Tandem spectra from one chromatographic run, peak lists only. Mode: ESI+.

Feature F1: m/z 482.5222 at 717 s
-----
{129.988, 14};
{145.971, 14};
{171.000, 20};
{176.067, 16};
{226.999, 17};
{254.286, 18};
{256.784, 14};
{282.318, 15};
{286.307, 15};
{298.916, 14};
{303.135, 14};
{337.150, 14};
{342.263, 27};
{343.158, 14};
{351.204, 15};
{395.128, 14};
{413.225, 14};
{441.297, 100};
{442.302, 42};
{462.502, 15};
{464.525, 15};
{480.510, 33}
-----

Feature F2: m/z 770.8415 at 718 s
-----
{107.966, 9};
{158.966, 26};
{226.952, 100};
{294.937, 23};
{295.020, 15};
{300.969, 9};
{311.290, 10};
{362.927, 28};
{405.137, 11};
{430.913, 23};
{473.848, 10};
{489.853, 10};
{498.900, 52};
{516.682, 14};
{532.484, 10};
{566.889, 35};
{568.902, 10};
{580.820, 9};
{634.872, 26};
{702.862, 13};
{768.624, 10};
{769.020, 11}
-----

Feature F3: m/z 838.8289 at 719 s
-----
{158.964, 26};
{173.076, 8};
{226.951, 100};
{227.953, 9};
{289.071, 8};
{294.953, 8};
{305.165, 8};
{320.952, 7};
{362.928, 15};
{430.915, 28};
{431.921, 13};
{485.217, 8};
{498.900, 15};
{550.586, 7};
{566.888, 40};
{567.887, 8};
{570.901, 9};
{634.880, 12};
{702.866, 32};
{739.512, 7};
{770.858, 9};
{771.487, 19}
-----

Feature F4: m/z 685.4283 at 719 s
-----
{158.965, 9};
{177.138, 9};
{200.948, 11};
{219.175, 8};
{226.949, 20};
{265.969, 15};
{297.270, 9};
{311.289, 14};
{317.252, 8};
{329.241, 15};
{362.917, 13};
{430.906, 8};
{465.240, 9};
{553.466, 8};
{648.440, 9};
{652.928, 10};
{680.687, 11};
{682.729, 9};
{683.433, 100};
{683.624, 14};
{683.725, 9};
{685.434, 72}
-----

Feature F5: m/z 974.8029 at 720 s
-----
{135.116, 8};
{158.961, 14};
{226.951, 100};
{265.957, 16};
{270.978, 8};
{294.936, 10};
{336.919, 10};
{355.945, 8};
{362.928, 26};
{363.935, 9};
{380.830, 9};
{405.165, 8};
{430.908, 17};
{466.425, 10};
{467.503, 7};
{469.327, 12};
{569.323, 9};
{592.852, 8};
{702.863, 22};
{770.849, 12};
{825.791, 7};
{972.806, 8}
-----

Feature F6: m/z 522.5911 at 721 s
-----
{96.089, 1};
{130.157, 1};
{184.888, 1};
{226.962, 1};
{243.254, 1};
{248.826, 1};
{254.282, 1};
{268.304, 1};
{270.277, 3};
{270.316, 4};
{304.970, 1};
{455.310, 3};
{464.512, 1};
{466.498, 1};
{479.539, 1};
{485.777, 1};
{487.837, 1};
{505.779, 1};
{519.823, 1};
{520.486, 1};
{520.564, 1};
{522.596, 100}
-----

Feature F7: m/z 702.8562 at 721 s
-----
{142.976, 9};
{150.138, 9};
{158.964, 42};
{192.132, 9};
{198.103, 9};
{226.950, 82};
{227.970, 10};
{265.952, 9};
{362.928, 29};
{430.913, 100};
{431.920, 12};
{435.173, 16};
{436.978, 11};
{481.847, 11};
{498.901, 14};
{499.906, 9};
{545.363, 10};
{566.888, 25};
{634.865, 11};
{667.434, 9};
{699.495, 10};
{699.513, 10}
-----

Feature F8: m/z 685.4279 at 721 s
-----
{137.070, 7};
{158.965, 19};
{175.020, 9};
{177.140, 8};
{179.130, 7};
{226.951, 16};
{245.136, 7};
{265.966, 6};
{330.260, 7};
{430.915, 11};
{474.661, 9};
{500.912, 7};
{527.243, 6};
{604.988, 7};
{605.429, 7};
{654.276, 7};
{681.631, 7};
{682.429, 7};
{682.628, 7};
{683.435, 68};
{683.629, 9};
{685.434, 100}
-----

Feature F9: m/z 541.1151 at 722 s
-----
{108.079, 14};
{135.000, 27};
{149.048, 16};
{200.952, 16};
{201.075, 15};
{216.096, 15};
{239.086, 15};
{254.281, 26};
{265.961, 27};
{270.979, 15};
{282.325, 30};
{283.046, 25};
{300.090, 14};
{467.200, 14};
{473.198, 24};
{475.161, 17};
{492.549, 17};
{508.546, 18};
{537.645, 17};
{538.586, 100};
{539.286, 31};
{539.586, 43}
-----

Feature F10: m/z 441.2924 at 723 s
-----
{111.038, 4};
{129.985, 4};
{136.117, 5};
{227.959, 4};
{247.213, 4};
{265.957, 4};
{271.155, 4};
{283.308, 4};
{305.165, 3};
{306.892, 4};
{357.144, 3};
{359.204, 4};
{371.162, 6};
{372.164, 7};
{373.145, 3};
{393.261, 4};
{399.248, 5};
{438.240, 18};
{438.471, 10};
{439.187, 8};
{439.291, 5};
{441.296, 100}
-----

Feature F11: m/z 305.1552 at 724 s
-----
{114.061, 72};
{199.130, 62};
{227.190, 56};
{243.162, 53};
{259.121, 59};
{303.105, 100};
{303.188, 56};
{303.274, 66}
-----

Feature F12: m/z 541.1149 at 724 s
-----
{135.005, 20};
{184.181, 21};
{226.946, 43};
{256.268, 21};
{265.961, 41};
{268.957, 24};
{270.977, 30};
{282.315, 21};
{332.188, 22};
{337.144, 22};
{337.925, 21};
{358.857, 28};
{362.922, 22};
{454.177, 21};
{492.549, 30};
{505.111, 22};
{507.318, 31};
{524.123, 21};
{532.599, 22};
{538.591, 100};
{539.324, 30};
{539.591, 59}
-----

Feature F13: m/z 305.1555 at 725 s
-----
{91.050, 3};
{129.990, 4};
{131.990, 5};
{148.002, 4};
{193.043, 5};
{218.127, 4};
{258.189, 3};
{301.353, 4};
{303.101, 3};
{303.141, 4};
{303.195, 6};
{305.158, 100}
-----

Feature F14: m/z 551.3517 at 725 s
-----
{158.964, 5};
{228.232, 8};
{242.265, 5};
{244.233, 5};
{253.101, 5};
{255.287, 5};
{256.257, 5};
{265.959, 8};
{415.277, 5};
{419.000, 5};
{429.081, 5};
{481.257, 11};
{507.315, 5};
{508.544, 100};
{508.690, 5};
{509.545, 42};
{510.550, 8};
{520.578, 7};
{548.577, 16};
{548.910, 5};
{549.578, 5};
{551.357, 31}
-----

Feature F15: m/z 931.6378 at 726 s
-----
{157.105, 8};
{226.948, 35};
{261.115, 9};
{270.970, 7};
{277.106, 7};
{294.934, 10};
{305.103, 12};
{311.924, 7};
{323.110, 35};
{362.154, 11};
{362.925, 9};
{430.911, 10};
{759.480, 12};
{812.616, 8};
{837.633, 8};
{868.662, 8};
{871.629, 19};
{872.616, 11};
{928.676, 50};
{929.191, 9};
{929.683, 33};
{931.649, 100}
-----

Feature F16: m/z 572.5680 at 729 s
-----
{150.126, 11};
{162.994, 8};
{165.012, 9};
{214.159, 10};
{226.955, 11};
{232.979, 9};
{283.263, 9};
{296.336, 8};
{352.916, 13};
{362.927, 11};
{369.960, 8};
{430.915, 9};
{491.213, 8};
{530.522, 100};
{531.529, 24};
{532.537, 12};
{536.475, 10};
{566.878, 8};
{569.307, 21};
{569.820, 9};
{570.320, 21};
{570.604, 11}
-----

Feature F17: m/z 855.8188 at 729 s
-----
{158.964, 13};
{216.151, 10};
{226.951, 100};
{243.941, 13};
{362.921, 16};
{379.911, 12};
{430.928, 11};
{441.288, 25};
{447.906, 13};
{464.892, 13};
{498.906, 9};
{520.315, 9};
{566.886, 9};
{581.903, 10};
{583.879, 15};
{634.875, 13};
{686.842, 9};
{719.853, 16};
{787.838, 9};
{853.582, 12};
{853.773, 13};
{854.162, 9}
-----

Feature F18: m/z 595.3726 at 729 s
-----
{158.964, 20};
{184.978, 9};
{226.951, 31};
{227.961, 12};
{254.293, 17};
{256.264, 9};
{345.032, 10};
{362.928, 15};
{492.552, 30};
{494.572, 11};
{496.831, 10};
{525.296, 19};
{526.290, 11};
{530.545, 9};
{553.450, 17};
{554.454, 22};
{555.451, 23};
{556.616, 10};
{558.327, 11};
{562.378, 9};
{592.842, 10};
{595.378, 100}
-----

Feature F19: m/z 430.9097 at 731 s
-----
{90.977, 7};
{91.983, 7};
{132.125, 8};
{133.085, 5};
{150.128, 7};
{158.963, 30};
{159.960, 6};
{226.952, 100};
{260.037, 5};
{311.295, 6};
{312.295, 5};
{314.154, 6};
{329.219, 5};
{329.252, 5};
{365.201, 5};
{416.247, 5};
{427.290, 5};
{428.269, 6};
{429.164, 5};
{429.243, 6};
{429.281, 9};
{429.314, 14}
-----

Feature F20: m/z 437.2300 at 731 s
-----
{182.187, 53};
{184.890, 29};
{226.944, 36};
{232.968, 36};
{252.876, 36};
{299.043, 43};
{299.308, 37};
{300.959, 30};
{303.149, 38};
{323.077, 49};
{345.414, 45};
{366.997, 42};
{371.156, 100};
{372.165, 65};
{377.235, 37};
{402.234, 46};
{434.199, 32};
{434.262, 39};
{434.366, 38};
{434.719, 38};
{435.226, 30};
{435.337, 44}
-----

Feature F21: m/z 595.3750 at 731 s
-----
{129.993, 9};
{214.959, 8};
{226.949, 20};
{254.283, 8};
{282.319, 14};
{283.322, 9};
{297.139, 7};
{369.919, 8};
{492.548, 26};
{523.353, 9};
{525.297, 10};
{527.279, 8};
{530.523, 12};
{547.294, 7};
{550.598, 14};
{551.593, 8};
{553.450, 13};
{554.454, 10};
{555.452, 10};
{576.603, 8};
{593.482, 8};
{595.383, 100}
-----

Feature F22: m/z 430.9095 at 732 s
-----
{90.974, 5};
{158.964, 44};
{161.019, 6};
{177.112, 8};
{184.894, 6};
{213.012, 5};
{226.951, 100};
{227.950, 6};
{228.951, 6};
{294.934, 8};
{311.295, 10};
{361.172, 8};
{362.935, 7};
{364.162, 7};
{373.141, 6};
{415.256, 8};
{415.290, 13};
{416.247, 5};
{428.291, 7};
{429.173, 6};
{429.226, 10};
{429.317, 18}
-----

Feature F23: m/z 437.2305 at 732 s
-----
{150.129, 7};
{156.137, 5};
{158.965, 5};
{184.889, 11};
{232.974, 7};
{240.269, 6};
{243.935, 7};
{252.879, 6};
{282.107, 5};
{300.963, 7};
{301.201, 6};
{351.260, 5};
{357.155, 7};
{367.088, 6};
{371.158, 6};
{389.855, 6};
{390.287, 5};
{391.211, 5};
{434.284, 6};
{435.122, 6};
{435.275, 8};
{437.235, 100}
-----

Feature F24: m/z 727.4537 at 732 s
-----
{129.988, 7};
{158.962, 5};
{226.946, 10};
{227.962, 7};
{265.961, 7};
{316.958, 5};
{362.927, 8};
{385.947, 8};
{492.544, 6};
{566.897, 7};
{590.520, 5};
{592.950, 6};
{608.897, 5};
{609.560, 6};
{651.485, 7};
{657.376, 5};
{657.427, 6};
{685.436, 34};
{686.432, 8};
{687.438, 9};
{694.448, 5};
{727.457, 100}
-----

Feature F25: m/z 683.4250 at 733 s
-----
{173.073, 6};
{176.146, 6};
{199.180, 8};
{226.952, 22};
{242.926, 7};
{243.945, 12};
{252.121, 8};
{265.973, 6};
{294.948, 8};
{362.921, 8};
{379.922, 7};
{430.912, 9};
{447.900, 6};
{495.414, 6};
{529.233, 6};
{546.156, 7};
{613.343, 8};
{624.190, 7};
{681.224, 8};
{681.431, 11};
{681.558, 8};
{683.429, 100}
-----

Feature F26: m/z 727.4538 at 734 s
-----
{184.102, 11};
{218.092, 11};
{226.952, 10};
{243.935, 11};
{255.933, 10};
{317.894, 11};
{362.932, 12};
{401.931, 11};
{420.881, 11};
{422.884, 15};
{430.910, 11};
{463.264, 16};
{522.989, 11};
{541.342, 11};
{578.133, 13};
{592.826, 12};
{685.436, 52};
{686.434, 28};
{698.986, 11};
{725.407, 16};
{725.659, 12};
{727.460, 100}
-----

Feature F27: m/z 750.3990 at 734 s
-----
{203.160, 5};
{226.953, 6};
{227.959, 5};
{249.112, 5};
{270.978, 11};
{337.171, 5};
{362.921, 11};
{369.024, 5};
{371.159, 5};
{407.966, 5};
{479.170, 5};
{693.367, 7};
{707.112, 6};
{709.378, 100};
{710.381, 33};
{711.383, 45};
{712.379, 23};
{713.382, 10};
{726.796, 5};
{746.808, 5};
{746.851, 14};
{747.845, 10}
-----

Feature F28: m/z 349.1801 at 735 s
-----
{142.123, 6};
{160.146, 5};
{185.981, 6};
{197.196, 3};
{197.969, 5};
{218.172, 5};
{240.966, 5};
{281.258, 7};
{307.231, 5};
{347.116, 4};
{347.147, 6};
{347.184, 6};
{349.184, 100}
-----

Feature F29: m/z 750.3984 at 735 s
-----
{135.019, 3};
{226.953, 10};
{265.961, 4};
{362.926, 4};
{631.423, 5};
{653.319, 4};
{654.074, 3};
{654.321, 3};
{693.346, 13};
{694.347, 5};
{695.346, 6};
{709.380, 100};
{710.382, 64};
{711.380, 52};
{712.381, 21};
{713.394, 5};
{742.514, 4};
{746.560, 4};
{746.845, 13};
{747.419, 3};
{747.846, 7};
{750.398, 4}
-----

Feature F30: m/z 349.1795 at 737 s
-----
{77.012, 6};
{107.973, 7};
{122.074, 7};
{142.126, 5};
{170.184, 5};
{181.118, 6};
{215.053, 5};
{218.102, 6};
{249.109, 5};
{281.255, 6};
{284.073, 5};
{291.235, 5};
{307.168, 7};
{320.269, 6};
{324.926, 7};
{347.165, 17};
{347.213, 5};
{347.253, 5};
{347.311, 6};
{349.184, 100}
-----

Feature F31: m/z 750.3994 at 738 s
-----
{226.952, 2};
{693.345, 4};
{695.345, 3};
{709.380, 100};
{710.384, 46};
{711.379, 53};
{712.380, 19};
{713.384, 4};
{750.401, 3}
-----

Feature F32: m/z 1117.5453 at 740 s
-----
{158.967, 13};
{200.962, 7};
{226.950, 17};
{242.935, 9};
{265.966, 11};
{270.975, 8};
{286.037, 11};
{288.041, 16};
{294.928, 8};
{362.926, 9};
{441.308, 11};
{447.909, 10};
{471.045, 8};
{471.104, 100};
{472.109, 35};
{473.101, 78};
{474.102, 12};
{475.109, 10};
{909.823, 9};
{974.813, 11};
{1115.904, 8};
{1117.542, 9}
-----

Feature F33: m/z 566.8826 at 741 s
-----
{158.964, 33};
{179.181, 12};
{197.972, 10};
{226.951, 100};
{227.955, 14};
{254.286, 14};
{282.314, 17};
{284.298, 25};
{288.146, 11};
{294.940, 38};
{362.928, 49};
{430.913, 86};
{431.927, 12};
{497.326, 10};
{498.893, 16};
{520.585, 24};
{523.566, 12};
{530.527, 16};
{532.761, 12};
{564.345, 16};
{564.604, 16};
{565.334, 18}
-----

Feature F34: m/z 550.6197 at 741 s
-----
{196.142, 45};
{226.954, 65};
{240.276, 47};
{254.138, 52};
{254.284, 57};
{265.960, 54};
{269.305, 46};
{282.348, 53};
{298.344, 62};
{329.130, 49};
{332.192, 46};
{370.903, 51};
{464.519, 64};
{481.258, 49};
{482.266, 64};
{492.552, 82};
{494.568, 45};
{503.240, 58};
{508.548, 81};
{509.554, 77};
{534.564, 58};
{548.583, 100}
-----

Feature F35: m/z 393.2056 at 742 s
-----
{158.965, 5};
{167.034, 4};
{172.116, 5};
{188.004, 5};
{226.954, 4};
{227.947, 4};
{243.944, 6};
{265.104, 4};
{270.893, 5};
{304.204, 5};
{307.074, 5};
{333.248, 6};
{391.174, 3};
{391.673, 4};
{393.210, 100}
-----

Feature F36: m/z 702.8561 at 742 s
-----
{147.119, 8};
{158.964, 39};
{169.049, 8};
{214.126, 10};
{226.952, 100};
{252.122, 8};
{271.097, 8};
{274.964, 8};
{289.099, 26};
{294.937, 13};
{300.964, 10};
{305.079, 11};
{345.163, 33};
{346.171, 13};
{348.088, 10};
{361.138, 9};
{362.929, 25};
{401.222, 18};
{430.915, 62};
{431.918, 13};
{498.901, 22};
{566.887, 31}
-----

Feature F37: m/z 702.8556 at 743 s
-----
{136.118, 10};
{149.101, 8};
{158.964, 40};
{226.953, 75};
{227.954, 9};
{265.961, 8};
{289.099, 30};
{294.948, 15};
{345.160, 36};
{346.168, 10};
{362.928, 39};
{401.225, 11};
{401.936, 11};
{430.915, 100};
{431.914, 12};
{498.903, 31};
{499.902, 14};
{566.893, 45};
{567.893, 8};
{699.481, 11};
{699.984, 9};
{700.507, 9}
-----

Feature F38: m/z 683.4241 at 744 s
-----
{119.087, 41};
{150.129, 100};
{175.134, 38};
{226.955, 84};
{242.930, 45};
{301.223, 38};
{311.151, 45};
{311.297, 38};
{325.070, 38};
{381.142, 49};
{400.980, 42};
{430.916, 60};
{458.188, 38};
{469.924, 43};
{531.009, 43};
{557.353, 41};
{598.436, 41};
{674.572, 41};
{681.106, 40};
{681.426, 82};
{681.495, 39};
{681.573, 42}
-----

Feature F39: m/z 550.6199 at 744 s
-----
{86.023, 31};
{130.161, 34};
{213.071, 35};
{242.930, 33};
{254.291, 31};
{256.262, 45};
{265.961, 68};
{272.702, 31};
{282.342, 39};
{309.101, 38};
{359.964, 31};
{437.227, 35};
{464.519, 41};
{481.267, 57};
{492.571, 100};
{493.549, 39};
{493.584, 33};
{497.536, 31};
{508.550, 95};
{509.553, 45};
{510.600, 40};
{548.536, 37}
-----

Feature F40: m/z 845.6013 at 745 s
-----
{158.972, 4};
{200.955, 5};
{226.953, 17};
{233.082, 6};
{234.170, 5};
{279.090, 21};
{297.100, 12};
{297.126, 4};
{305.873, 4};
{379.916, 4};
{673.460, 12};
{674.473, 4};
{733.490, 6};
{734.489, 5};
{785.600, 20};
{786.590, 9};
{787.604, 6};
{842.654, 9};
{843.514, 5};
{843.658, 4};
{844.088, 5};
{845.613, 100}
-----

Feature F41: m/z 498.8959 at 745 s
-----
{90.976, 7};
{121.844, 7};
{129.989, 6};
{158.967, 22};
{172.171, 6};
{226.953, 100};
{227.958, 7};
{228.956, 8};
{229.043, 7};
{294.937, 16};
{334.121, 7};
{362.930, 9};
{429.245, 8};
{440.253, 7};
{455.313, 8};
{456.314, 9};
{464.269, 6};
{466.209, 7};
{495.534, 14};
{496.543, 25};
{497.323, 13};
{497.392, 13}
-----

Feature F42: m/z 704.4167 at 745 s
-----
{122.101, 11};
{123.119, 9};
{147.120, 13};
{158.964, 60};
{161.131, 13};
{226.952, 100};
{227.044, 9};
{265.960, 12};
{289.101, 39};
{290.105, 16};
{292.960, 9};
{300.969, 11};
{345.162, 36};
{361.142, 14};
{362.929, 41};
{401.229, 30};
{417.199, 10};
{430.917, 70};
{498.905, 21};
{499.897, 12};
{566.889, 12};
{701.401, 10}
-----

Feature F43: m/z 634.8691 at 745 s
-----
{125.103, 8};
{130.161, 13};
{158.963, 35};
{189.089, 7};
{226.951, 100};
{227.959, 16};
{253.119, 9};
{282.336, 8};
{294.939, 17};
{311.290, 9};
{325.069, 8};
{362.929, 75};
{430.915, 42};
{439.903, 8};
{498.144, 8};
{498.899, 18};
{530.322, 8};
{560.387, 7};
{569.318, 19};
{595.501, 8};
{618.652, 8};
{631.432, 8}
-----

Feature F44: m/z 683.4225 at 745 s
-----
{136.109, 16};
{147.120, 10};
{158.966, 12};
{163.117, 11};
{226.954, 30};
{254.872, 10};
{311.294, 24};
{325.074, 20};
{341.216, 10};
{379.918, 15};
{381.137, 28};
{439.200, 11};
{455.168, 12};
{456.833, 10};
{537.906, 11};
{611.358, 11};
{613.338, 14};
{614.339, 13};
{666.606, 12};
{681.418, 34};
{681.574, 14};
{683.432, 100}
-----

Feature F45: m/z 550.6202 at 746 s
-----
{124.961, 52};
{130.160, 46};
{175.960, 55};
{226.953, 100};
{256.304, 49};
{282.319, 49};
{284.304, 90};
{298.347, 49};
{344.894, 51};
{395.468, 47};
{414.968, 61};
{418.954, 53};
{466.535, 55};
{481.263, 60};
{502.850, 49};
{506.933, 58};
{508.544, 80};
{520.836, 59};
{521.552, 51};
{547.405, 52};
{548.468, 55};
{548.576, 75}
-----

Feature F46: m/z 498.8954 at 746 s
-----
{151.030, 7};
{158.964, 28};
{179.976, 6};
{226.952, 100};
{227.954, 14};
{243.939, 6};
{258.280, 6};
{287.114, 6};
{294.940, 6};
{301.994, 6};
{340.352, 6};
{362.927, 28};
{363.940, 6};
{430.913, 6};
{455.309, 14};
{456.301, 7};
{463.278, 7};
{495.535, 11};
{496.539, 26};
{496.794, 7};
{497.300, 10};
{497.348, 7}
-----

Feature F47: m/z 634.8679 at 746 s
-----
{158.962, 36};
{178.083, 9};
{221.113, 8};
{226.953, 100};
{234.109, 9};
{265.173, 9};
{279.021, 10};
{282.228, 8};
{284.294, 9};
{294.937, 34};
{297.175, 8};
{299.041, 8};
{300.992, 10};
{312.296, 10};
{326.954, 9};
{353.260, 8};
{362.927, 73};
{430.914, 74};
{432.914, 12};
{498.901, 17};
{505.012, 9};
{600.868, 8}
-----

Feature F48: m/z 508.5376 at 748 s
-----
{155.072, 5};
{226.950, 10};
{228.235, 13};
{240.266, 8};
{242.932, 5};
{243.945, 5};
{244.850, 7};
{254.249, 5};
{256.260, 10};
{258.269, 5};
{282.313, 8};
{284.289, 7};
{371.164, 5};
{372.162, 5};
{419.445, 5};
{437.233, 11};
{439.146, 8};
{441.298, 18};
{450.799, 5};
{505.519, 8};
{506.529, 11};
{508.544, 100}
-----

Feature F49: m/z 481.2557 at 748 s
-----
{150.126, 7};
{209.149, 8};
{226.951, 7};
{240.266, 7};
{243.939, 7};
{255.288, 6};
{268.289, 8};
{278.087, 7};
{299.074, 7};
{342.266, 6};
{348.992, 6};
{413.334, 7};
{416.086, 7};
{418.692, 7};
{441.297, 29};
{442.305, 16};
{447.260, 7};
{448.229, 7};
{478.277, 6};
{478.500, 9};
{479.256, 13};
{481.260, 100}
-----

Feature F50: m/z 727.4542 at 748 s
-----
{130.995, 9};
{135.000, 12};
{158.965, 10};
{189.085, 9};
{221.172, 10};
{226.951, 32};
{249.955, 9};
{270.980, 9};
{336.945, 10};
{338.130, 9};
{363.934, 8};
{369.018, 9};
{385.962, 9};
{439.155, 10};
{458.858, 8};
{488.812, 8};
{589.872, 9};
{657.406, 8};
{685.443, 13};
{686.436, 15};
{724.650, 13};
{727.459, 100}
-----

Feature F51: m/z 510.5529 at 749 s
-----
{122.094, 8};
{135.121, 7};
{226.951, 20};
{256.266, 17};
{258.308, 9};
{269.300, 7};
{276.156, 9};
{282.314, 7};
{296.351, 7};
{306.889, 9};
{307.185, 8};
{429.243, 7};
{441.297, 28};
{471.100, 9};
{478.255, 7};
{492.538, 11};
{507.330, 25};
{507.807, 18};
{508.330, 12};
{508.544, 76};
{508.617, 7};
{510.557, 100}
-----

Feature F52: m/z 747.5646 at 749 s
-----
{693.346, 5};
{709.382, 100};
{710.384, 38};
{711.381, 27};
{712.379, 2}
-----

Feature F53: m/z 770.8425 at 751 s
-----
{129.987, 5};
{150.122, 5};
{158.963, 34};
{224.988, 6};
{226.948, 100};
{227.950, 7};
{228.948, 6};
{270.978, 5};
{295.088, 6};
{311.930, 6};
{362.922, 31};
{377.084, 5};
{430.908, 34};
{433.040, 5};
{498.892, 32};
{499.891, 7};
{558.853, 5};
{566.876, 15};
{566.974, 5};
{600.278, 5};
{634.876, 16};
{768.668, 6}
-----

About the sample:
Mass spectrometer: maXis
This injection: method: LC-ESI-qToF MS/MS, maXis; run type: blank
Title: Cyanobacteria
